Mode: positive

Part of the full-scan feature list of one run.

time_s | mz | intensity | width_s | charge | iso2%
42 | 642.834 | 2.9e2 | 4 | - | -
42 | 702.751 | 8.7e1 | 4 | - | -
43 | 223.982 | 6.0e2 | 4 | - | -
43 | 182.959 | 5.0e2 | 4 | - | -
43 | 640.839 | 5.0e2 | 4 | - | -
43 | 638.838 | 4.0e2 | 5 | - | -
43 | 111.012 | 3.6e2 | 5 | - | -
43 | 639.838 | 3.6e2 | 3 | - | -
43 | 112.010 | 3.6e2 | 4 | - | -
43 | 669.789 | 3.4e2 | 4 | - | -
43 | 382.912 | 2.6e2 | 4 | - | -
43 | 670.789 | 2.6e2 | 3 | - | -
43 | 184.959 | 2.0e2 | 4 | - | -
43 | 643.820 | 1.8e2 | 4 | - | -
43 | 114.992 | 1.7e2 | 4 | - | -
43 | 151.038 | 1.5e2 | 4 | 1 | 18
43 | 202.971 | 1.5e2 | 4 | - | -
43 | 414.865 | 1.3e2 | 3 | - | -
43 | 270.939 | 1.1e2 | 4 | 1 | -
43 | 555.820 | 1.1e2 | 3 | 1 | -
43 | 701.743 | 9.4e1 | 3 | - | -
43 | 200.969 | 4.0e2 | 4 | - | -
43 | 641.829 | 3.7e2 | 4 | - | -
43 | 254.935 | 3.6e2 | 4 | 1 | 19
43 | 671.790 | 3.4e2 | 4 | 1 | 45
43 | 413.863 | 2.4e2 | 4 | - | -
43 | 384.907 | 2.0e2 | 4 | - | -
43 | 383.910 | 1.7e2 | 4 | - | -
43 | 183.963 | 1.6e2 | 4 | - | -
43 | 299.890 | 1.5e2 | 3 | - | -
43 | 201.973 | 1.4e2 | 4 | - | -
43 | 231.921 | 1.4e2 | 4 | - | -
43 | 444.810 | 1.2e2 | 3 | - | -
43 | 524.868 | 1.0e2 | 4 | - | -
43 | 410.900 | 1.0e2 | 3 | - | -
43 | 526.869 | 9.8e1 | 5 | - | -
43 | 527.854 | 9.3e1 | 4 | - | -
43 | 269.941 | 9.0e1 | 4 | - | -
43 | 441.853 | 8.8e1 | 4 | - | -
44 | 140.964 | 3.2e2 | 5 | 1 | -
44 | 224.985 | 2.6e2 | 4 | - | -
44 | 268.940 | 1.9e2 | 4 | - | -
44 | 128.024 | 1.5e2 | 5 | - | -
44 | 112.973 | 1.3e2 | 5 | - | -
44 | 214.913 | 9.9e1 | 4 | - | -
44 | 612.850 | 8.6e1 | 3 | - | -
44 | 110.002 | 8.1e2 | 3 | - | -
44 | 213.911 | 3.5e2 | 4 | - | -
44 | 385.896 | 1.1e2 | 4 | - | -
46 | 320.851 | 1.1e3 | 2 | - | -
46 | 322.852 | 4.5e2 | 2 | - | -
46 | 488.763 | 2.7e2 | 2 | - | -
47 | 526.725 | 2.7e2 | 3 | - | -
47 | 274.866 | 2.4e2 | 3 | - | -
47 | 632.608 | 3.4e2 | 2 | - | -
47 | 716.562 | 3.2e2 | 2 | - | -
47 | 464.701 | 2.9e2 | 2 | - | -
47 | 548.656 | 2.6e2 | 3 | - | -
47 | 718.559 | 2.6e2 | 2 | - | -
47 | 700.587 | 1.6e2 | 3 | - | -
47 | 884.471 | 1.3e2 | 2 | - | -
47 | 618.633 | 1.2e2 | 3 | - | -
47 | 626.650 | 1.2e2 | 4 | - | -
47 | 1044.361 | 8.4e1 | 2 | - | -
48 | 290.834 | 2.6e3 | 4 | 1 | 36
48 | 206.878 | 1.6e3 | 3 | - | -
48 | 122.926 | 1.0e3 | 4 | - | -
48 | 542.697 | 7.8e2 | 3 | - | -
48 | 458.743 | 6.2e2 | 3 | - | -
48 | 208.881 | 5.3e2 | 3 | - | -
48 | 544.694 | 3.8e2 | 3 | - | -
48 | 460.744 | 3.1e2 | 3 | - | -
48 | 124.927 | 2.1e2 | 3 | - | -
48 | 214.841 | 1.8e2 | 4 | - | -
48 | 294.837 | 1.4e2 | 3 | - | -
48 | 790.498 | 1.0e2 | 2 | - | -
48 | 534.670 | 2.3e2 | 2 | - | -
49 | 175.117 | 4.2e2 | 3 | - | -
49 | 204.867 | 2.9e2 | 2 | - | -
50 | 185.031 | 9.5e2 | 2 | - | -
50 | 104.105 | 6.5e2 | 3 | - | -
50 | 340.786 | 1.3e2 | 3 | - | -
50 | 171.018 | 1.1e2 | 2 | - | -
50 | 105.115 | 1.1e2 | 2 | - | -
50 | 348.760 | 9.4e1 | 3 | - | -
51 | 186.018 | 1.8e2 | 2 | - | -
51 | 174.893 | 1.6e2 | 4 | - | -
51 | 258.102 | 9.9e1 | 3 | - | -
51 | 310.811 | 9.2e1 | 5 | - | -
51 | 148.057 | 6.7e2 | 4 | - | -
51 | 130.048 | 6.0e2 | 4 | - | -
51 | 147.076 | 4.4e2 | 5 | - | -
51 | 102.060 | 1.7e2 | 3 | - | -
52 | 215.016 | 1.6e2 | 4 | - | -
53 | 219.022 | 2.3e2 | 5 | - | -
54 | 455.090 | 8.7e2 | 3 | 1 | -
54 | 293.050 | 1.0e3 | 2 | - | -
54 | 263.009 | 3.6e2 | 13 | - | -
55 | 148.061 | 4.3e2 | 7 | - | -
55 | 116.073 | 3.8e2 | 3 | - | -
55 | 193.069 | 8.6e1 | 2 | - | -
55 | 490.148 | 4.1e2 | 6 | - | -
55 | 489.163 | 2.2e2 | 5 | - | -
55 | 163.061 | 1.4e2 | 3 | - | -
55 | 161.094 | 1.3e2 | 4 | - | -
55 | 652.192 | 9.6e1 | 4 | - | -
56 | 543.095 | 1.3e3 | 3 | 1 | 14
56 | 348.052 | 9.5e2 | 2 | - | -
56 | 325.098 | 6.7e2 | 3 | - | -
56 | 276.108 | 5.0e2 | 4 | - | -
56 | 335.048 | 4.2e2 | 2 | - | -
56 | 705.134 | 3.8e2 | 2 | 1 | -
56 | 127.042 | 3.1e2 | 3 | - | -
56 | 343.109 | 3.0e2 | 3 | - | -
56 | 145.052 | 2.2e2 | 3 | - | -
56 | 277.099 | 2.1e2 | 3 | - | -
56 | 123.059 | 1.5e2 | 3 | - | -
56 | 289.082 | 1.4e2 | 3 | - | -
56 | 527.111 | 1.1e2 | 4 | - | -
56 | 136.065 | 9.2e1 | 3 | - | -
56 | 503.180 | 2.5e2 | 3 | 1 | -
56 | 219.095 | 1.4e2 | 2 | - | -
56 | 707.155 | 1.3e2 | 5 | - | -
57 | 382.058 | 1.3e3 | 8 | - | -
57 | 383.058 | 9.8e2 | 9 | 1 | -
57 | 365.087 | 4.8e2 | 9 | 1 | -
57 | 1065.224 | 2.4e2 | 4 | - | -
57 | 1407.304 | 1.4e2 | 4 | 1 | -
57 | 1749.386 | 8.5e1 | 3 | 1 | -
57 | 381.044 | 3.5e3 | 11 | - | -
57 | 723.146 | 5.0e2 | 4 | 1 | 18
57 | 448.139 | 8.8e1 | 6 | - | -
57 | 134.049 | 8.7e1 | 11 | - | -
58 | 460.176 | 4.8e2 | 4 | - | -
58 | 118.089 | 2.8e2 | 4 | - | -
58 | 476.139 | 1.5e2 | 6 | - | -
58 | 797.077 | 1.0e2 | 5 | - | -
58 | 277.022 | 1.3e2 | 6 | - | -
58 | 859.051 | 1.3e2 | 5 | - | -
58 | 738.099 | 1.0e2 | 11 | - | -
59 | 516.970 | 1.5e2 | 6 | - | -
59 | 585.069 | 9.0e1 | 3 | - | -
59 | 242.983 | 4.8e2 | 4 | - | -
64 | 490.149 | 1.1e2 | 4 | - | -
69 | 263.010 | 1.4e2 | 7 | - | -
74 | 276.111 | 1.1e2 | 5 | - | -
78 | 514.092 | 8.5e1 | 4 | - | -
79 | 460.179 | 1.0e2 | 4 | - | -
79 | 152.058 | 9.9e1 | 4 | - | -
79 | 484.086 | 2.6e2 | 2 | - | -
79 | 118.090 | 2.3e2 | 3 | - | -
79 | 277.019 | 9.1e1 | 9 | - | -
80 | 348.051 | 1.1e3 | 4 | - | -
80 | 219.096 | 1.5e2 | 4 | - | -
80 | 161.093 | 9.6e1 | 3 | - | -
80 | 146.096 | 9.0e1 | 3 | - | -
85 | 133.035 | 1.1e2 | 6 | - | -
86 | 150.060 | 1.8e2 | 7 | - | -
89 | 242.985 | 2.9e2 | 5 | - | -
89 | 462.961 | 1.3e2 | 3 | - | -
90 | 169.013 | 2.9e2 | 5 | 1 | -
90 | 113.030 | 9.9e1 | 3 | - | -
90 | 449.951 | 9.2e1 | 3 | - | -
90 | 165.057 | 1.2e2 | 7 | - | -
90 | 381.063 | 1.2e2 | 7 | - | -
91 | 393.964 | 1.4e2 | 3 | - | -
91 | 139.005 | 1.5e2 | 4 | - | -
91 | 129.022 | 1.4e2 | 4 | - | -
91 | 437.953 | 1.3e2 | 5 | - | -
91 | 438.962 | 1.2e2 | 3 | - | -
92 | 337.074 | 2.5e2 | 4 | 2 | -
97 | 130.053 | 1.3e2 | 14 | - | -
108 | 165.053 | 4.6e2 | 15 | - | -
108 | 123.046 | 4.2e2 | 10 | - | -
108 | 322.575 | 1.5e2 | 4 | - | -
109 | 322.069 | 4.6e2 | 3 | 1 | -
109 | 643.127 | 4.4e2 | 3 | 1 | -
109 | 322.579 | 1.7e2 | 3 | - | -
109 | 514.089 | 1.1e2 | 3 | 1 | -
110 | 332.120 | 2.7e2 | 3 | - | -
110 | 113.038 | 1.1e2 | 4 | - | -
113 | 182.076 | 6.2e2 | 4 | - | -
113 | 307.067 | 3.9e2 | 4 | 2 | -
113 | 613.119 | 3.9e2 | 3 | 1 | 15
113 | 101.028 | 1.7e2 | 6 | 1 | -
113 | 183.083 | 1.1e2 | 4 | - | -
113 | 308.073 | 1.1e2 | 4 | - | -
113 | 484.088 | 1.0e2 | 3 | - | -
113 | 147.046 | 9.5e1 | 4 | 1 | -
113 | 289.965 | 8.7e1 | 4 | - | -
113 | 136.078 | 2.0e2 | 5 | - | -
113 | 346.041 | 1.9e2 | 3 | - | -
113 | 407.980 | 1.1e2 | 4 | - | -
115 | 170.044 | 8.4e1 | 4 | - | -
117 | 132.103 | 3.5e2 | 4 | - | -
117 | 348.054 | 3.8e2 | 3 | - | -
119 | 269.100 | 6.4e2 | 3 | 1 | -
122 | 132.100 | 5.8e2 | 3 | - | -
122 | 152.057 | 2.3e2 | 3 | - | -
122 | 284.091 | 1.4e2 | 4 | - | -
126 | 346.100 | 2.1e2 | 3 | - | -
129 | 229.153 | 1.2e2 | 3 | - | -
130 | 229.149 | 1.4e2 | 4 | 1 | -
148 | 247.122 | 1.2e2 | 2 | 1 | -
151 | 349.977 | 3.6e2 | 3 | 1 | -
151 | 321.030 | 1.0e2 | 3 | - | -
153 | 120.080 | 6.6e2 | 3 | - | -
153 | 167.091 | 1.8e2 | 3 | - | -
153 | 121.088 | 1.1e2 | 3 | - | -
155 | 137.063 | 1.2e2 | 3 | - | -
156 | 434.135 | 1.0e2 | 3 | - | -
158 | 384.096 | 3.6e2 | 3 | 1 | -
159 | 369.982 | 9.2e1 | 3 | - | -
160 | 281.144 | 1.0e2 | 3 | - | -
162 | 404.130 | 1.0e2 | 3 | - | -
164 | 219.130 | 2.1e2 | 3 | - | -
166 | 219.047 | 1.3e2 | 3 | - | -
170 | 219.047 | 1.2e2 | 4 | - | -
171 | 203.137 | 1.8e2 | 3 | - | -
175 | 474.145 | 6.6e2 | 3 | 1 | -
176 | 319.126 | 9.0e1 | 3 | - | -
182 | 298.088 | 3.0e2 | 3 | 1 | -
186 | 235.142 | 1.2e2 | 3 | - | -
188 | 448.168 | 8.7e2 | 3 | 1 | -
192 | 205.093 | 3.1e2 | 3 | - | -
192 | 188.067 | 5.5e2 | 4 | - | -
195 | 561.207 | 2.1e2 | 2 | - | -
197 | 158.963 | 9.3e1 | 20 | - | -
198 | 359.216 | 8.6e1 | 2 | - | -
200 | 261.138 | 8.5e1 | 2 | - | -
201 | 231.167 | 2.8e2 | 3 | - | -
213 | 347.121 | 1.1e2 | 3 | - | -
216 | 436.156 | 9.0e1 | 12 | - | -
216 | 581.105 | 5.1e3 | 2 | - | -
216 | 582.116 | 1.9e3 | 3 | 1 | -
216 | 580.103 | 1.2e2 | 3 | - | -
216 | 563.110 | 1.0e2 | 4 | - | -
216 | 613.102 | 9.8e1 | 6 | - | -
217 | 563.102 | 9.3e1 | 4 | - | -
217 | 693.032 | 1.3e2 | 3 | 1 | 21
218 | 438.169 | 2.1e2 | 3 | 1 | 11
219 | 177.055 | 1.5e2 | 3 | - | -
219 | 727.149 | 9.1e1 | 4 | - | -
222 | 401.143 | 1.2e2 | 3 | - | -
226 | 408.160 | 1.7e2 | 3 | - | -
227 | 595.126 | 3.0e2 | 3 | 1 | -
227 | 265.148 | 9.8e1 | 3 | - | -
228 | 582.117 | 2.0e3 | 3 | 1 | -
228 | 1161.201 | 1.2e2 | 2 | - | -
229 | 580.102 | 1.3e2 | 6 | - | -
230 | 727.154 | 1.3e2 | 3 | - | -
231 | 581.108 | 4.3e3 | 4 | - | -
231 | 408.160 | 2.2e2 | 3 | 1 | -
231 | 1161.186 | 1.3e2 | 4 | 1 | -
231 | 563.104 | 1.7e2 | 6 | - | -
231 | 613.105 | 1.2e2 | 6 | - | -
232 | 584.124 | 1.5e2 | 7 | - | -
232 | 422.136 | 1.2e2 | 3 | - | -
233 | 566.122 | 3.0e3 | 3 | 1 | 7
233 | 547.112 | 2.9e2 | 3 | 1 | -
234 | 233.077 | 1.1e2 | 4 | - | -
235 | 611.118 | 4.1e3 | 4 | 1 | 12
235 | 209.151 | 1.7e2 | 3 | - | -
235 | 449.088 | 1.2e2 | 2 | - | -
238 | 727.152 | 9.7e1 | 3 | 1 | -
238 | 757.162 | 9.5e1 | 3 | 1 | -
239 | 422.140 | 1.1e2 | 3 | - | -
239 | 175.150 | 9.3e1 | 2 | - | -
240 | 595.127 | 5.6e2 | 3 | 1 | -
243 | 652.767 | 1.3e2 | 3 | 2 | -
244 | 566.123 | 2.6e3 | 3 | 1 | 6
244 | 547.114 | 2.0e2 | 3 | - | -
244 | 245.179 | 1.9e2 | 3 | 1 | -
245 | 727.157 | 2.4e2 | 3 | 1 | -
246 | 611.126 | 1.4e2 | 4 | - | -
247 | 449.080 | 1.6e3 | 3 | - | -
247 | 450.089 | 4.7e2 | 4 | 1 | -
249 | 618.029 | 1.1e2 | 4 | 1 | -
249 | 1182.117 | 1.4e2 | 4 | 1 | 55
250 | 565.092 | 6.5e3 | 2 | - | -
250 | 566.123 | 3.9e3 | 4 | 1 | 6
250 | 547.110 | 4.9e2 | 3 | 1 | -
250 | 1129.215 | 1.9e2 | 3 | - | -
250 | 1693.298 | 1.4e2 | 3 | 1 | -
250 | 587.104 | 1.1e2 | 5 | 1 | -
255 | 236.170 | 6.2e2 | 2 | - | -
257 | 1243.134 | 1.4e2 | 3 | - | -
257 | 596.133 | 3.8e3 | 3 | 1 | 9
257 | 433.090 | 4.0e2 | 3 | 1 | -
257 | 648.033 | 1.8e2 | 3 | - | -
257 | 649.043 | 1.7e2 | 4 | 1 | -
257 | 617.109 | 1.2e2 | 4 | - | -
259 | 158.964 | 8.6e1 | 30 | - | -
260 | 480.193 | 9.3e2 | 3 | 1 | 6
262 | 741.148 | 1.1e2 | 3 | - | -
263 | 179.069 | 2.0e2 | 3 | 1 | -
263 | 197.081 | 1.1e2 | 3 | - | -
263 | 105.039 | 9.1e1 | 3 | - | -
263 | 757.142 | 6.1e3 | 3 | 1 | 12
263 | 565.123 | 2.8e2 | 4 | 1 | -
264 | 771.158 | 9.0e1 | 3 | - | -
265 | 787.152 | 5.0e3 | 3 | 1 | 13
265 | 626.141 | 3.2e3 | 3 | 1 | 8
265 | 482.210 | 7.5e2 | 3 | 1 | -
265 | 463.101 | 1.5e2 | 3 | - | -
265 | 678.046 | 1.4e2 | 3 | - | -
265 | 679.050 | 1.2e2 | 3 | - | -
268 | 480.196 | 7.8e2 | 3 | 1 | -
269 | 579.135 | 1.1e2 | 5 | 1 | -
270 | 482.212 | 5.0e2 | 3 | 1 | -
270 | 771.154 | 1.1e2 | 3 | - | -
270 | 801.156 | 1.1e2 | 3 | - | -
271 | 158.962 | 9.6e1 | 13 | - | -
271 | 683.100 | 9.0e2 | 3 | 1 | 10
273 | 433.090 | 6.6e2 | 3 | 1 | -
277 | 347.157 | 1.4e2 | 4 | 1 | -
279 | 323.120 | 1.5e2 | 4 | 1 | -
279 | 503.161 | 9.4e2 | 2 | 1 | -
279 | 311.117 | 3.1e2 | 3 | 1 | -
279 | 341.128 | 2.1e2 | 4 | 1 | -
279 | 538.197 | 1.9e2 | 3 | - | -
279 | 468.210 | 1.4e2 | 5 | 1 | -
279 | 593.108 | 1.2e2 | 4 | - | -
279 | 543.153 | 8.6e1 | 3 | - | -
280 | 757.143 | 4.0e2 | 4 | 1 | 13
280 | 787.147 | 1.1e2 | 3 | - | -
281 | 787.157 | 1.1e2 | 4 | - | -
281 | 147.045 | 3.0e2 | 3 | 1 | -
281 | 165.056 | 8.5e1 | 2 | - | -
282 | 331.142 | 1.4e2 | 3 | - | -
282 | 577.118 | 8.6e1 | 11 | - | -
283 | 463.098 | 6.1e2 | 3 | 1 | -
284 | 449.087 | 2.0e2 | 3 | - | -
285 | 655.143 | 9.7e1 | 4 | - | -
286 | 577.127 | 1.0e2 | 6 | - | -
290 | 147.046 | 1.5e2 | 3 | - | -
290 | 500.237 | 9.5e1 | 5 | - | -
291 | 802.171 | 3.8e3 | 3 | 1 | 10
291 | 741.142 | 8.4e3 | 3 | 1 | 11
291 | 177.054 | 1.1e2 | 4 | - | -
292 | 493.106 | 1.0e3 | 3 | 1 | 7
292 | 331.065 | 9.6e2 | 4 | 1 | -
292 | 772.159 | 6.3e3 | 4 | 1 | 8
293 | 825.070 | 1.3e2 | 4 | 1 | -
294 | 347.065 | 2.2e2 | 4 | - | -
294 | 385.111 | 1.4e2 | 4 | - | -
295 | 655.143 | 7.6e2 | 3 | 1 | -
295 | 509.104 | 1.3e2 | 3 | - | -
299 | 671.140 | 1.4e2 | 5 | - | -
302 | 639.149 | 2.2e3 | 3 | 1 | 10
302 | 569.281 | 1.1e2 | 3 | 2 | -
302 | 209.151 | 8.6e1 | 4 | - | -
303 | 655.144 | 2.0e2 | 3 | - | -
304 | 609.141 | 1.3e2 | 3 | - | -
305 | 347.063 | 1.0e2 | 3 | 1 | -
306 | 577.118 | 1.0e3 | 4 | 1 | 9
306 | 626.136 | 2.0e2 | 3 | - | -
307 | 625.136 | 6.6e2 | 3 | 1 | -
307 | 741.150 | 1.3e3 | 3 | 1 | 12
309 | 801.166 | 2.7e2 | 3 | - | -
310 | 771.158 | 8.7e2 | 4 | 1 | 12
310 | 639.154 | 9.0e1 | 3 | - | -
316 | 859.128 | 5.8e2 | 3 | 1 | 14
318 | 494.100 | 2.0e3 | 3 | - | -
318 | 985.184 | 1.4e3 | 3 | 1 | 18
318 | 495.114 | 6.5e2 | 3 | - | -
318 | 1038.092 | 1.3e2 | 3 | 1 | -
318 | 331.068 | 1.1e2 | 3 | - | -
318 | 496.109 | 1.1e2 | 4 | - | -
318 | 492.099 | 1.5e2 | 4 | - | -
319 | 463.096 | 3.1e2 | 3 | 1 | -
320 | 214.175 | 3.5e2 | 4 | 1 | -
320 | 507.088 | 8.8e1 | 5 | - | -
324 | 158.964 | 1.1e2 | 41 | - | -
328 | 719.167 | 1.5e2 | 3 | - | -
328 | 659.157 | 1.3e2 | 4 | - | -
329 | 744.164 | 1.4e2 | 3 | - | -
330 | 831.172 | 6.1e2 | 3 | 1 | 17
330 | 331.066 | 1.4e2 | 4 | - | -
331 | 493.105 | 1.2e3 | 4 | 1 | 7
331 | 745.149 | 2.8e2 | 4 | 1 | -
332 | 689.160 | 1.1e3 | 4 | 1 | 11
334 | 801.168 | 9.8e1 | 4 | - | -
338 | 659.153 | 2.1e2 | 3 | 1 | -
339 | 719.166 | 2.2e2 | 4 | - | -
340 | 801.164 | 9.1e2 | 3 | 1 | 15
341 | 567.132 | 1.8e2 | 3 | 1 | -
342 | 567.138 | 1.7e2 | 5 | 1 | -
342 | 739.140 | 1.5e2 | 3 | 1 | -
343 | 689.161 | 1.3e3 | 3 | 1 | 9
345 | 771.159 | 1.3e2 | 4 | 1 | -
346 | 411.017 | 6.8e2 | 4 | 1 | -
346 | 331.070 | 1.1e2 | 4 | - | -
346 | 213.147 | 1.1e2 | 3 | - | -
348 | 579.098 | 2.8e2 | 3 | 1 | -
350 | 468.211 | 1.2e2 | 3 | - | -
360 | 211.130 | 1.3e2 | 4 | - | -
363 | 699.145 | 2.8e2 | 3 | 1 | -
363 | 469.087 | 1.2e2 | 4 | 1 | -
363 | 631.122 | 1.1e2 | 3 | - | -
